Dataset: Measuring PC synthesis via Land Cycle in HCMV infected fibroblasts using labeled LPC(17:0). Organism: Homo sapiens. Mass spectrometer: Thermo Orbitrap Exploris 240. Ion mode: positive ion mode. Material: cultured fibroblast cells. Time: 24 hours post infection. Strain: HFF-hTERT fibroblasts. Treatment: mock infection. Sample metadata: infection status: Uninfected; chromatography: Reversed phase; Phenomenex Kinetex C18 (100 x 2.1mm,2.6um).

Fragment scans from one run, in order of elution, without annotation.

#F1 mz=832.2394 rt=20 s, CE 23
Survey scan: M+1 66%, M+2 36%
94.067  95, 221.085  195, 239.095  144, 281.050  210, 284.889  87, 299.062  183, 355.069  1000, 359.029  137, 429.090  183, 592.549  104

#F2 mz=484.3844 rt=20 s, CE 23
99.104  285, 112.953  187, 179.962  268, 228.966  1000, 365.220  202

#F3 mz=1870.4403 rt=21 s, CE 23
202.089  1000, 217.968  578, 223.104  628, 334.719  594, 408.965  649, 444.854  683, 517.675  618, 743.341  754, 809.828  574, 990.693  669, 1017.238  619, 1075.807  645, 1150.324  623, 1595.072  766, 1607.069  562, 1816.084  677

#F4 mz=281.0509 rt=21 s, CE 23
52.009  209, 55.008  224, 57.991  222, 71.105  250, 228.967  323, 281.051  1000

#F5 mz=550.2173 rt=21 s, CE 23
59.008  833, 62.022  831, 150.132  1000, 228.962  869

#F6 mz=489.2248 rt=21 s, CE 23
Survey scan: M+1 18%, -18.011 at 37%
58.611  592, 60.092  625, 65.358  803, 72.288  520, 83.618  792, 142.455  589, 144.720  628, 166.246  653, 184.360  603, 202.089  1000, 204.380  571, 236.895  656, 240.717  621

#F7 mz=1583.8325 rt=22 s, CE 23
164.070  709, 170.883  791, 197.768  751, 205.085  759, 224.540  891, 228.969  1000, 371.369  899, 1219.689  928, 1487.527  930

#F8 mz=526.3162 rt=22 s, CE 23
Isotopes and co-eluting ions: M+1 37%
71.040  756, 86.047  816, 88.865  715, 134.999  713, 228.960  1000

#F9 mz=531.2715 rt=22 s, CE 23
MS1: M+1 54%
107.017  162, 120.016  152, 228.968  193, 320.185  167, 494.882  179, 531.273  1000

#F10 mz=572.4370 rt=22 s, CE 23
63.087  631, 66.988  537, 79.065  562, 104.087  527, 177.991  511, 202.089  1000, 230.060  572, 370.883  574, 481.581  665

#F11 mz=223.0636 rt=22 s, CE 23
53.082  167, 121.977  174, 181.893  166, 223.063  1000

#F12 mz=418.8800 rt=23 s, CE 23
64.055  725, 85.030  705, 228.962  1000, 321.686  773

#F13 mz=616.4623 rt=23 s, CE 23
66.097  321, 80.969  292, 153.887  278, 228.960  1000, 228.975  698, 240.122  364, 243.787  318, 289.261  312, 302.723  286, 466.688  350, 616.459  340

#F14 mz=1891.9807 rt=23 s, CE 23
202.089  1000, 256.456  594, 554.821  696, 628.912  714, 947.879  634, 983.802  582

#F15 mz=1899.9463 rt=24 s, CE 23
156.665  445, 161.712  569, 168.146  565, 202.089  1000, 249.666  577, 292.233  583, 368.712  589, 801.825  634, 1017.479  661, 1363.007  616, 1431.430  628, 1654.541  589, 1790.224  709

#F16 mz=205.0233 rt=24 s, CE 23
79.894  93, 88.978  110, 176.992  125, 205.023  1000

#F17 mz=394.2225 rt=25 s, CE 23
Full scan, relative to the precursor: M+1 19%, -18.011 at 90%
96.004  753, 127.884  837, 309.721  707, 357.129  1000

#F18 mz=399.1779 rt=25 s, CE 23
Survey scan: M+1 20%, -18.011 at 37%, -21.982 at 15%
69.020  21, 318.790  20, 395.821  21, 399.178  1000

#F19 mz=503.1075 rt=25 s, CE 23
149.045  346, 176.789  292, 242.819  272, 247.899  259, 281.051  356, 299.062  1000, 415.038  581, 419.664  293, 460.999  252, 462.696  266

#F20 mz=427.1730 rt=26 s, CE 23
50.065  208, 55.080  208, 70.044  213, 196.089  221, 257.271  211, 302.920  213, 360.719  202, 427.175  1000

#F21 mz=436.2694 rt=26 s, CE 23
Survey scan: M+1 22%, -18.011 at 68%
85.961  792, 130.921  820, 228.970  918, 266.016  924, 325.357  1000, 338.890  859, 382.077  858

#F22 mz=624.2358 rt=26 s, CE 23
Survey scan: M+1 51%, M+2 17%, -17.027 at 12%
69.978  837, 77.045  1000, 104.057  923, 239.848  865, 442.454  854, 465.489  852

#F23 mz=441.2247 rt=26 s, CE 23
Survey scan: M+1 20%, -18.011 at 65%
58.018  30, 104.110  38, 244.171  30, 268.061  34, 441.224  1000

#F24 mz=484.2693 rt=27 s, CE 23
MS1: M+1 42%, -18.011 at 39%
181.066  212, 198.940  192, 202.090  393, 228.968  229, 239.905  191, 279.988  191, 358.211  197, 456.750  193, 484.275  1000

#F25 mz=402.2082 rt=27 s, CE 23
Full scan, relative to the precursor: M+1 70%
52.674  942, 55.829  1000, 97.836  855, 127.417  923, 163.842  810, 191.784  883

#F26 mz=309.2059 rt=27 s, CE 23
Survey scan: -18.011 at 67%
117.921  329, 133.991  266, 228.961  1000, 232.974  349, 239.190  299

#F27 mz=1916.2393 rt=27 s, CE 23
157.695  503, 202.089  1000, 379.431  449, 598.185  491, 761.170  514, 945.586  465, 1505.927  526

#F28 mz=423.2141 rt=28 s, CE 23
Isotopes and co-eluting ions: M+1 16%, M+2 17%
52.593  63, 53.805  54, 55.265  54, 58.740  56, 98.086  60, 123.753  52, 294.208  61, 423.214  1000

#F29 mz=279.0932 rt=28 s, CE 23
73.056  59, 100.008  50, 167.789  48, 248.196  49, 279.093  1000

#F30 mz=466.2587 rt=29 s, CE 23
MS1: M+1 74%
88.013  783, 167.952  794, 221.194  727, 228.964  1000, 286.737  800, 431.704  823

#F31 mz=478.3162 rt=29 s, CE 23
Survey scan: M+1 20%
64.899  943, 96.894  988, 198.055  865, 228.969  1000, 255.100  892, 261.759  948

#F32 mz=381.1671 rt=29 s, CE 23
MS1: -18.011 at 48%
61.804  55, 66.566  53, 95.593  65, 202.089  100, 291.057  47, 301.390  53, 346.504  65, 381.167  1000

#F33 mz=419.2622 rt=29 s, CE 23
62.977  851, 86.001  792, 92.938  755, 187.966  939, 191.005  802, 295.058  1000

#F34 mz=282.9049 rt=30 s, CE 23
154.061  143, 202.077  1000, 203.081  204, 261.203  159

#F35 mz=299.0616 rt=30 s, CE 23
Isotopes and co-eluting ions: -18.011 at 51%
202.078  1000, 209.006  250, 225.127  519, 226.265  241, 230.847  299, 235.852  266, 294.874  219

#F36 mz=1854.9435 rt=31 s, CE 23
202.078  1000, 242.150  225, 455.783  208, 484.411  189, 821.338  219

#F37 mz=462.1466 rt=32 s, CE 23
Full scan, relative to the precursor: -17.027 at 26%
62.323  204, 95.850  153, 119.362  158, 142.647  144, 183.756  159, 186.461  150, 202.078  1000, 228.970  198, 250.403  187, 309.721  142

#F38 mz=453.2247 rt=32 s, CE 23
57.903  190, 68.011  179, 116.852  174, 180.866  172, 202.078  1000, 203.082  256, 215.978  192, 228.962  198, 349.958  164, 419.157  185, 453.225  806

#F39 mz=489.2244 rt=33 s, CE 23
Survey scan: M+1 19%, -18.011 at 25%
70.984  47, 81.884  52, 88.978  63, 173.175  57, 189.097  48, 202.089  97, 223.777  46, 228.969  66, 312.853  50, 489.225  1000

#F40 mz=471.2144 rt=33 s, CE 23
52.984  147, 89.093  135, 202.090  239, 262.859  128, 376.260  136, 453.788  126, 471.213  1000
